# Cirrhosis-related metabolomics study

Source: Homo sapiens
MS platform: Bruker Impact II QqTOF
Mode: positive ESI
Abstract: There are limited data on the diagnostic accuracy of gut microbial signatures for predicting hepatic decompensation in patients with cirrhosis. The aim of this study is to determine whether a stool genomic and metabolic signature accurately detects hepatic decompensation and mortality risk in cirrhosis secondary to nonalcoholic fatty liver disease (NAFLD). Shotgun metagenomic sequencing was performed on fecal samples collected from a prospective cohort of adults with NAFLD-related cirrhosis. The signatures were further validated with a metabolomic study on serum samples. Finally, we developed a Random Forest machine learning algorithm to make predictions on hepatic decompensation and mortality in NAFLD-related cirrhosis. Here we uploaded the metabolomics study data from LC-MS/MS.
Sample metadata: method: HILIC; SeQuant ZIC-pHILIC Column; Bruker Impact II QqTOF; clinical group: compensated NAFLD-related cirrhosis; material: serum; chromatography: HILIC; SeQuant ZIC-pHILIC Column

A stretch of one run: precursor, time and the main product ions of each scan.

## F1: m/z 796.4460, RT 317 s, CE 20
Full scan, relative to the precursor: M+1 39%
87.080;43,
89.060;126,
103.075;81,
133.085;105,
147.101;68,
177.112;55,
191.127;43,
496.340;999,
497.345;282,
498.348;82

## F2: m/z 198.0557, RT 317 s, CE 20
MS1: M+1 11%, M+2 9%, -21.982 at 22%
105.034;999

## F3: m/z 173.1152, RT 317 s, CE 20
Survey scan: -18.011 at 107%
95.085;999

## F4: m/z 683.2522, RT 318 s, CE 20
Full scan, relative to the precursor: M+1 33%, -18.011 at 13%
89.060;999,
103.076;482,
133.085;686,
147.101;338,
191.126;293,
333.146;263,
529.209;368,
663.453;285,
664.459;382,
683.254;936

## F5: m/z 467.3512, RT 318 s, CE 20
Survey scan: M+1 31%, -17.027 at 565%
104.107;573,
184.072;688,
339.266;115,
414.300;999,
415.306;363,
416.308;85,
432.311;485,
433.319;163,
450.322;264,
451.324;110

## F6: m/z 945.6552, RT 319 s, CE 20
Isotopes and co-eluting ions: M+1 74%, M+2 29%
496.340;999,
497.345;348,
498.347;64,
945.655;31

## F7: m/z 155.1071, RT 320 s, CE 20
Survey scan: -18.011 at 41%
82.065;415,
92.050;682,
95.086;460,
109.076;999,
136.038;671,
153.065;495

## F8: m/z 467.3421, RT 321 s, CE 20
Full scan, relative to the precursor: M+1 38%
104.107;377,
184.072;519,
339.270;108,
414.301;999,
415.306;304,
416.307;69,
432.312;478,
433.316;166,
450.321;296,
451.327;100

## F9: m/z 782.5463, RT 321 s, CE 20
87.044;148,
87.080;148,
89.060;999,
103.075;472,
131.104;149,
133.085;615,
147.101;299,
177.110;249,
184.072;823,
191.128;201

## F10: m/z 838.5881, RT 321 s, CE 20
89.060;999,
101.060;337,
103.075;556,
133.085;961,
147.101;588,
177.112;477,
191.126;408,
496.343;754,
522.355;494,
524.372;793

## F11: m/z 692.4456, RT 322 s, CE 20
89.060;789,
103.076;420,
133.085;526,
191.126;302,
243.134;504,
414.299;974,
415.305;351,
432.314;674,
450.321;999,
451.326;363

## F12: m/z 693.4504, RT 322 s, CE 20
89.060;801,
103.075;347,
133.086;535,
243.134;541,
414.302;995,
415.303;402,
432.312;591,
433.314;267,
450.321;999,
451.329;314

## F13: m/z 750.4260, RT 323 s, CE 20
89.060;723,
103.076;285,
133.085;568,
147.102;256,
177.110;212,
191.127;208,
301.118;999,
302.123;200,
463.234;138,
750.433;131

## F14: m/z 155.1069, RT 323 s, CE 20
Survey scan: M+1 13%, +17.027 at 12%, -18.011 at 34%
82.065;674,
109.076;999

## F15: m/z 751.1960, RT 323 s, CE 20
87.081;188,
89.060;700,
103.076;309,
133.085;493,
147.100;257,
177.110;212,
191.126;197,
301.118;999,
302.121;149,
463.235;149

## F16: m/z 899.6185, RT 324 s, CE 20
89.060;492,
103.076;239,
133.085;278,
301.119;193,
414.300;305,
432.311;396,
433.314;189,
450.323;999,
451.327;349,
496.339;410

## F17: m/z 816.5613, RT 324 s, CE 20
87.081;84,
89.060;327,
103.076;165,
133.086;183,
147.100;107,
177.112;86,
205.142;60,
496.341;999,
497.346;346,
498.346;107

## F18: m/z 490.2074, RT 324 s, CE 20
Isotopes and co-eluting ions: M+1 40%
104.107;496,
112.076;328,
184.073;437,
229.086;251,
314.175;999,
315.178;216,
490.211;495

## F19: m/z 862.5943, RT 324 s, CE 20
89.060;999,
103.076;643,
133.085;947,
147.101;475,
191.127;456,
414.301;555,
432.313;592,
450.321;617,
451.326;325,
860.562;400

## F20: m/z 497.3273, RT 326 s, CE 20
86.096;36,
104.107;697,
105.111;45,
184.072;999,
185.076;72,
478.330;56

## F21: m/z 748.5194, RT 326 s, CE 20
87.044;169,
87.080;180,
89.060;698,
101.096;160,
103.075;389,
133.085;559,
147.100;359,
177.111;236,
191.126;179,
301.118;999

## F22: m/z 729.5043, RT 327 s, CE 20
87.044;166,
87.081;188,
89.060;999,
101.059;165,
103.076;378,
133.085;628,
147.101;337,
177.110;328,
184.071;327,
191.126;317

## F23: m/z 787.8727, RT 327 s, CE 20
89.060;921,
103.075;494,
117.091;186,
133.085;634,
147.101;343,
159.136;179,
177.111;231,
184.071;999,
191.126;254,
785.588;484

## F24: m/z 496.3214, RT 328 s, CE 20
86.097;37,
104.107;681,
105.111;41,
184.072;999,
185.076;68,
478.330;57

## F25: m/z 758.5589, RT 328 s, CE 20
87.080;45,
89.060;249,
103.076;134,
133.085;180,
147.100;129,
177.111;48,
184.072;787,
185.076;62,
191.127;75,
758.570;999

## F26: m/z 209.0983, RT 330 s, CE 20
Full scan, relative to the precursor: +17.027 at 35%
87.044;999

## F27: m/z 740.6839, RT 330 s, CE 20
87.080;176,
89.060;999,
101.060;187,
103.076;403,
117.090;158,
133.085;622,
147.100;341,
177.110;237,
191.127;201,
496.342;284

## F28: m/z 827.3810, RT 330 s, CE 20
87.081;284,
89.059;993,
103.075;638,
133.085;999,
147.100;540,
177.112;258,
191.127;300,
496.340;511,
524.370;661,
583.257;313

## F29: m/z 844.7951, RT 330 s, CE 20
87.080;270,
89.060;999,
101.059;274,
103.076;588,
133.085;870,
147.101;607,
191.126;397,
496.339;525,
497.341;524,
524.372;747

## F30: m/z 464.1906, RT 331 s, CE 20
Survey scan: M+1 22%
104.107;82,
184.071;102,
203.069;192,
251.128;70,
288.159;999,
289.163;241,
414.302;276,
432.312;146,
450.321;71,
464.192;738

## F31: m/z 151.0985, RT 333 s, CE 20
108.081;407,
136.074;999

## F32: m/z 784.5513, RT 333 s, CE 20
87.044;140,
89.060;598,
103.076;269,
133.085;503,
147.102;176,
177.112;203,
184.072;999,
191.127;138,
524.374;257,
782.569;477

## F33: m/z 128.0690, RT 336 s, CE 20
84.044;999

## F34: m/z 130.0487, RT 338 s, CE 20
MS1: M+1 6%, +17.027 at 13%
84.045;999

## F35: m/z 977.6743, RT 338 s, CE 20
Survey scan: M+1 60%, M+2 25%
480.348;30,
482.324;44,
482.363;95,
496.342;999,
497.346;352,
498.350;80,
524.371;68,
975.679;279,
977.686;830

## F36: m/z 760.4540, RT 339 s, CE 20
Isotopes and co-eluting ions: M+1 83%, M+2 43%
89.060;42,
133.085;40,
184.072;206,
496.340;999,
497.345;304,
498.349;62,
758.570;198

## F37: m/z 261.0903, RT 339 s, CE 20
84.044;389,
91.055;336,
130.049;999,
147.077;120

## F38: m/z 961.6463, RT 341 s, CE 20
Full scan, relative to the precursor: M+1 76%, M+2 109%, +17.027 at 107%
496.341;999,
497.345;338,
498.348;62,
522.359;34,
524.373;174,
525.377;66,
961.651;83

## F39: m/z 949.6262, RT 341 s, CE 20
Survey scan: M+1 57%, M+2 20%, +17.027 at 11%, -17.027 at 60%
496.341;999,
497.345;334,
498.346;72,
949.625;75

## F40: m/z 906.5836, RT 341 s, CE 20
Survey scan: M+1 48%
496.341;999,
497.344;348,
498.348;62

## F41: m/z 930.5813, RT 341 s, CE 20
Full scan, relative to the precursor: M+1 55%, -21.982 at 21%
496.340;999,
497.344;324,
498.346;57,
522.356;56,
524.372;117

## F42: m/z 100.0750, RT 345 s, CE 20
100.076;999

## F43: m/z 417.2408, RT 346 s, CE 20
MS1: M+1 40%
155.009;999

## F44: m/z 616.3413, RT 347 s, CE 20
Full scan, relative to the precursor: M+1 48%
313.273;999,
454.295;448,
598.331;518,
616.346;762

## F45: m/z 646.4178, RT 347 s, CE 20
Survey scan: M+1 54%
341.305;641,
381.316;587,
382.319;388,
399.326;972,
400.332;431,
415.324;498,
417.338;999,
629.386;397,
644.382;915,
646.414;760

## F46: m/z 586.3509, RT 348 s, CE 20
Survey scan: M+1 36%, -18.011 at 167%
104.107;480,
184.071;501,
355.263;454,
357.280;999,
358.281;429,
373.271;473,
566.326;730,
567.324;263,
584.339;386,
586.357;660

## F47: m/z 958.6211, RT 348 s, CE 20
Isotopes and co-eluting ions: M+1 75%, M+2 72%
496.341;999,
497.345;373,
498.346;69,
520.339;49,
522.356;271,
523.359;128,
524.372;676,
525.375;225,
526.379;38

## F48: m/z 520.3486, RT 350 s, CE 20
104.107;745,
184.072;999,
185.076;40,
504.345;32,
506.361;31

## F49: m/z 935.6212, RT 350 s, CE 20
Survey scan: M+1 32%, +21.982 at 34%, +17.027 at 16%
496.341;999,
497.345;465,
498.349;135,
522.357;112,
523.361;74,
524.373;514,
525.376;187,
526.381;34

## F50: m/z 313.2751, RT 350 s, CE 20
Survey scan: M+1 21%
313.273;999

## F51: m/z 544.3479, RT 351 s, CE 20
86.096;38,
104.107;688,
184.072;708,
185.075;52,
528.342;38,
542.321;38,
544.340;999

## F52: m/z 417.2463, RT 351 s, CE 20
155.008;999

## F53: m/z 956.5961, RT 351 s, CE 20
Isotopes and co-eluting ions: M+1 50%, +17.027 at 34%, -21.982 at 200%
496.339;999,
497.343;312,
498.346;59,
520.340;106,
522.355;265,
523.359;88,
524.370;539,
525.376;160

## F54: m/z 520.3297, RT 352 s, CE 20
86.096;33,
104.107;763,
184.072;999,
185.076;38,
504.343;33,
506.361;35

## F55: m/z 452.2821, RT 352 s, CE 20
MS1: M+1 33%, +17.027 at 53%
98.984;251,
155.009;831,
173.020;241,
263.237;349,
313.274;593,
337.274;999,
338.278;220,
339.289;522,
417.241;507,
419.256;392

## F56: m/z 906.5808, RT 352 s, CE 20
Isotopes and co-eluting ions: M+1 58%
496.340;999,
497.344;338,
498.348;57

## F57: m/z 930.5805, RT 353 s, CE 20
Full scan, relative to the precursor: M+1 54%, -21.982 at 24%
496.340;999,
497.344;338,
498.347;60,
522.356;62,
524.372;134

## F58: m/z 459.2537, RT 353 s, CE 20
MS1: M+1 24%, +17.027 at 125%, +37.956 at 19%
98.984;634,
287.239;683,
342.308;999,
422.276;862

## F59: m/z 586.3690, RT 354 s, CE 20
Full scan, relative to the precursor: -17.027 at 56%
104.107;265,
184.071;225,
355.262;469,
356.266;160,
357.279;999,
358.284;318,
373.275;504,
374.274;182,
566.325;264,
584.343;207

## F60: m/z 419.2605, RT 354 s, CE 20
155.011;999

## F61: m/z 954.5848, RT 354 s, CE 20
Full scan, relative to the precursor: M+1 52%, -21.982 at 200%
496.340;999,
497.344;312,
498.347;95,
520.340;104,
521.343;30,
522.357;221,
523.358;62,
524.370;343,
525.379;58

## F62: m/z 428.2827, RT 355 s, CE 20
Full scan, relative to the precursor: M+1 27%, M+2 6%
71.086;94,
95.086;103,
98.984;148,
155.009;563,
173.019;111,
239.236;96,
313.274;999,
314.277;244,
393.241;999,
394.244;205

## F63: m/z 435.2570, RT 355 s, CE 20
95.086;353,
98.984;304,
155.009;999,
263.237;335,
266.283;293,
337.273;945,
338.279;232,
339.290;459,
417.241;321,
419.255;298

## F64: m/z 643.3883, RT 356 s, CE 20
381.317;377,
399.328;622,
415.321;377,
417.337;413,
432.312;999,
433.315;533,
450.323;756,
451.330;324,
626.357;544,
627.358;246

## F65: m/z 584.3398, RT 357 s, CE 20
104.107;241,
184.071;204,
355.265;739,
356.267;226,
357.280;999,
358.281;312,
373.274;897,
524.375;323,
566.325;316,
584.336;291

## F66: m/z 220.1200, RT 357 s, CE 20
90.055;999

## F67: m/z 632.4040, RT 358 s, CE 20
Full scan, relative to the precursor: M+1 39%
385.308;999,
386.315;370,
403.320;656,
404.327;359,
421.334;257,
439.345;294,
579.356;309,
597.370;242,
615.369;354,
616.369;295

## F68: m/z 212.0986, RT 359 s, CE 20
121.088;231,
125.069;212,
136.075;743,
151.098;999,
152.101;170,
195.075;212

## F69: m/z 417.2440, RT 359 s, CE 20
155.010;999

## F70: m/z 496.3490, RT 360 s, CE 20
104.107;559,
105.111;32,
184.072;999,
185.076;62,
478.330;41

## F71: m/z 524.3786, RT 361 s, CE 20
104.107;658,
105.111;43,
184.072;999,
185.076;73,
506.362;44,
522.357;265,
524.372;819

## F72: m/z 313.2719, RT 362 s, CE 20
313.274;999

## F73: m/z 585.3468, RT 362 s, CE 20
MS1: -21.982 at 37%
104.106;187,
184.071;203,
355.262;732,
356.268;236,
357.279;575,
373.275;999,
374.278;258,
375.287;156,
566.326;296,
568.344;165

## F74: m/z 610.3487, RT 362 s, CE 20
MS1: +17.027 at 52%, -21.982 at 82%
416.320;620,
434.324;301,
496.340;999,
497.346;487

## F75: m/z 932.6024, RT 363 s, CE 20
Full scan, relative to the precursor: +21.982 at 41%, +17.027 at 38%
496.341;999,
497.345;350,
498.348;69,
522.358;78,
524.372;207,
525.377;66

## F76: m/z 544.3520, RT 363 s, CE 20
86.097;71,
104.107;845,
184.072;999,
185.075;75,
331.228;82,
526.331;71

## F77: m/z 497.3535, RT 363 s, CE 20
104.107;577,
105.111;35,
184.072;999,
185.076;66,
478.330;42

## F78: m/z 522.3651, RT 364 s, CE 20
104.107;672,
105.111;36,
184.072;999,
185.076;55,
506.360;43,
520.340;80

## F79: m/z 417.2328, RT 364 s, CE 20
155.011;999

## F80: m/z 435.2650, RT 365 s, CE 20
81.070;273,
95.086;286,
98.984;371,
155.009;929,
263.236;748,
337.274;999,
338.277;360,
339.290;393,
417.243;320,
419.258;378

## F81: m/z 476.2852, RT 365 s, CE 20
98.984;448,
104.107;459,
155.008;397,
173.020;618,
269.227;403,
287.237;999,
361.273;587,
363.289;394,
441.240;351,
459.251;292

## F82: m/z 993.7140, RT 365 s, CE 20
496.341;170,
497.345;54,
991.675;999

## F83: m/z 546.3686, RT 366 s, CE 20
104.107;968,
184.072;999,
185.076;111,
544.340;988

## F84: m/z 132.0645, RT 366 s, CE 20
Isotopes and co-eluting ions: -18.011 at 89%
73.065;999

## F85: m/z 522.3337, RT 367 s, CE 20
104.107;658,
105.111;36,
184.072;999,
185.076;55,
506.362;38,
520.341;90

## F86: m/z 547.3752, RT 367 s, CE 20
104.107;931,
184.072;999,
544.343;172,
545.343;446

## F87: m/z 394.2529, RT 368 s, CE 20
71.086;232,
95.086;222,
98.984;203,
109.101;190,
155.010;999

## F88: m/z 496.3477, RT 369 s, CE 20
104.107;575,
105.111;33,
184.072;999,
185.076;63,
478.330;45,
496.341;820

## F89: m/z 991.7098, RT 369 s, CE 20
104.107;76,
184.072;52,
496.341;999,
497.345;325,
498.346;58,
524.369;46,
599.440;104,
600.443;46,
989.659;238

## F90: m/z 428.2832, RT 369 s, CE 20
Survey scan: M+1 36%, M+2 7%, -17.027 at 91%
71.086;123,
95.086;93,
98.984;134,
155.009;555,
239.236;102,
311.258;82,
313.274;976,
314.278;231,
393.241;999,
394.245;237

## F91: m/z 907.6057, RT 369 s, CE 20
496.341;999,
497.345;338,
498.349;63

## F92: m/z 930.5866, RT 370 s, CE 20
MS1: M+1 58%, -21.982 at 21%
496.340;999,
497.344;304,
498.349;64,
522.357;71,
524.373;145,
525.375;32

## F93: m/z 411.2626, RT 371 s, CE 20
71.085;216,
84.083;174,
98.985;200,
104.107;168,
155.010;651,
184.073;307,
313.275;999,
314.276;215,
393.242;420,
409.340;181

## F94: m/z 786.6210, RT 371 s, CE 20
184.072;999,
496.339;223,
784.585;644

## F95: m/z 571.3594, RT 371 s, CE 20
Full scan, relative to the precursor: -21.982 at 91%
104.108;879,
184.073;985,
568.338;416,
569.337;999,
571.355;364

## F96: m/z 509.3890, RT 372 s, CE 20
86.097;46,
104.107;999,
105.112;73,
184.072;536,
492.348;50

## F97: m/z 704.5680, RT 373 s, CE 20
184.072;999,
185.076;120,
685.430;56,
701.564;33,
702.565;60,
704.578;211

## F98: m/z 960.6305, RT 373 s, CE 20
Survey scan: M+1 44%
496.340;291,
497.343;171,
498.346;37,
522.355;245,
523.356;94,
524.370;999,
525.375;392,
526.380;86

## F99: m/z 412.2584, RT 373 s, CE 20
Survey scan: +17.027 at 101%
71.085;193,
98.984;223,
104.107;230,
155.009;960,
184.072;219,
299.256;186,
313.272;999,
393.241;415

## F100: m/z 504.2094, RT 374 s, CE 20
104.107;999,
184.071;211,
197.081;357,
293.136;181

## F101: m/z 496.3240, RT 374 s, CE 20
104.107;587,
105.111;33,
184.072;999,
185.076;59,
478.330;44

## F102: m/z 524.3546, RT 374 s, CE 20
86.097;31,
104.107;734,
105.111;46,
184.072;999,
185.076;78,
506.363;54,
522.356;290

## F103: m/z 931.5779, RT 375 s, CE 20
496.341;999,
497.345;302,
498.348;54,
522.360;60,
524.373;158,
525.379;42

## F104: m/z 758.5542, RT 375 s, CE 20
184.072;999

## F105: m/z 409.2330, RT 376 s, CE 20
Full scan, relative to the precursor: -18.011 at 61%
84.081;334,
98.984;287,
155.009;808,
313.272;999,
393.242;498

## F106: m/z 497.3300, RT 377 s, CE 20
86.096;30,
104.107;586,
105.111;40,
184.072;999,
185.076;66,
478.329;44

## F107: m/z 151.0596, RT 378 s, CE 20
136.074;999

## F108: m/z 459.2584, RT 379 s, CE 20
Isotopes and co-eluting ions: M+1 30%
155.009;706,
342.307;999,
422.274;622

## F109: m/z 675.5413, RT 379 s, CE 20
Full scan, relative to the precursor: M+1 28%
184.072;999,
675.543;446

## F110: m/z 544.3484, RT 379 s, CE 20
104.108;906,
184.072;999

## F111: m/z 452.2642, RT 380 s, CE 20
98.984;220,
109.101;176,
155.009;836,
173.020;234,
263.237;423,
337.274;999,
338.278;243,
339.289;554,
417.240;514,
419.256;510

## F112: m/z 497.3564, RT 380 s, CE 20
86.096;30,
104.107;594,
105.111;37,
184.072;999,
185.076;64,
478.329;42

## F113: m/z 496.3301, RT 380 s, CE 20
104.107;589,
105.111;35,
184.072;999,
185.076;60,
478.331;44

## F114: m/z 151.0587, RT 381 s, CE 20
151.059;999

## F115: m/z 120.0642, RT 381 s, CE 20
120.066;999

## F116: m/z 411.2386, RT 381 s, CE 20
71.085;256,
85.102;317,
98.985;270,
155.008;951,
313.272;999,
314.280;299,
393.238;577

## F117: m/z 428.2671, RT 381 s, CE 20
95.086;95,
98.985;134,
155.009;467,
173.020;93,
239.238;93,
311.258;99,
313.274;999,
314.278;193,
393.240;845,
394.245;207

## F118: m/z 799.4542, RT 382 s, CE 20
184.072;132,
496.342;999,
497.347;217
